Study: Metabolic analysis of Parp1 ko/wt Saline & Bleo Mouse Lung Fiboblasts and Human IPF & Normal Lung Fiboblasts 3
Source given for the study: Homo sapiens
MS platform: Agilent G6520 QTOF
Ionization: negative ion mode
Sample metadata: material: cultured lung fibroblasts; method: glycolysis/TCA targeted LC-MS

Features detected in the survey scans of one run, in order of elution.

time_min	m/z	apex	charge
21.93	143.104	6.6e2	-
21.93	211.931	5.8e2	-
21.94	534.807	5.0e2	-
21.96	171.138	7.2e2	-
21.99	755.982	1.0e3	-
21.99	156.944	9.9e2	-
21.99	257.816	6.7e2	-
21.99	121.028	5.0e2	-
22.01	882.020	7.3e2	-
22.01	305.024	6.8e2	-
22.03	378.988	6.4e2	-
22.03	248.044	5.4e2	-
22.03	290.906	4.8e2	-
22.04	214.912	7.1e2	-
22.04	1007.994	6.3e2	-
22.04	299.003	6.3e2	-
22.04	909.053	5.1e2	-
22.06	193.052	7.7e2	-
22.06	208.070	6.6e2	-
22.06	255.820	5.6e2	-
22.06	489.285	5.4e2	-
22.08	156.947	7.8e2	-
22.09	116.968	9.4e2	-
22.09	1177.233	7.6e2	-
22.09	581.957	7.5e2	-
22.09	978.977	7.0e2	-
22.09	223.019	6.3e2	-
22.09	357.931	5.8e2	-
22.09	693.979	5.0e2	-
22.12	274.880	5.2e2	-
22.14	474.844	8.0e2	-
22.16	487.286	8.8e2	-
22.16	143.107	8.4e2	-
22.16	1080.007	7.0e2	-
22.16	214.916	5.9e2	-
22.16	693.971	5.6e2	-
22.17	827.989	8.5e2	-
22.17	171.137	6.2e2	-
22.19	197.807	4.7e2	-
22.19	728.994	4.4e2	-
22.21	260.920	8.4e2	-
22.21	121.031	6.8e2	-
22.21	186.972	6.4e2	-
22.21	395.867	6.0e2	-
22.24	329.921	7.8e2	-
22.26	882.028	5.5e2	-
22.26	193.056	5.0e2	-
22.26	439.875	4.7e2	-
22.26	489.282	4.6e2	-
22.27	208.073	6.0e2	-
22.27	219.846	4.7e2	-
22.29	311.912	7.8e2	-
22.29	198.955	5.2e2	-
22.29	352.859	4.8e2	-
22.31	171.101	4.7e2	-
22.31	257.819	4.7e2	-
22.32	176.044	1.0e3	-
22.32	197.040	9.7e2	-
22.32	263.051	5.3e2	-
22.32	882.016	4.9e2	-
22.37	152.936	6.4e2	-
22.37	212.927	4.8e2	-
22.39	489.274	5.0e2	-
22.41	372.968	4.6e2	-
22.41	378.987	4.5e2	-
22.41	781.028	4.5e2	-
22.42	329.917	9.0e2	-
22.42	134.891	5.0e2	-
22.42	534.804	4.4e2	-
22.44	470.256	4.7e2	-
22.47	337.898	9.0e2	-
22.47	287.911	9.0e2	-
22.47	129.091	5.2e2	-
22.47	289.910	4.6e2	-
22.47	223.020	4.6e2	-
22.49	395.863	5.4e2	-
22.51	380.907	7.9e2	-
22.51	209.062	4.5e2	-
22.52	306.075	6.0e2	-
22.52	214.913	5.0e2	-
22.54	329.924	7.1e2	-
22.54	310.904	6.1e2	-
22.54	248.041	4.8e2	-
22.56	338.893	9.4e2	-
22.56	757.977	4.5e2	-
22.57	305.020	6.5e2	-
22.57	709.936	6.1e2	-
22.57	241.216	5.7e2	-
22.59	440.871	1.0e3	-
22.59	195.029	4.8e2	-
22.61	211.930	5.7e2	-
22.61	397.864	5.2e2	-
22.61	866.003	4.6e2	-
22.64	235.181	5.9e2	-
22.66	474.845	7.7e2	-
22.66	115.075	6.1e2	-
22.66	191.021	4.9e2	-
22.66	198.957	4.7e2	-
22.67	338.898	7.7e2	-
22.67	116.965	6.8e2	-
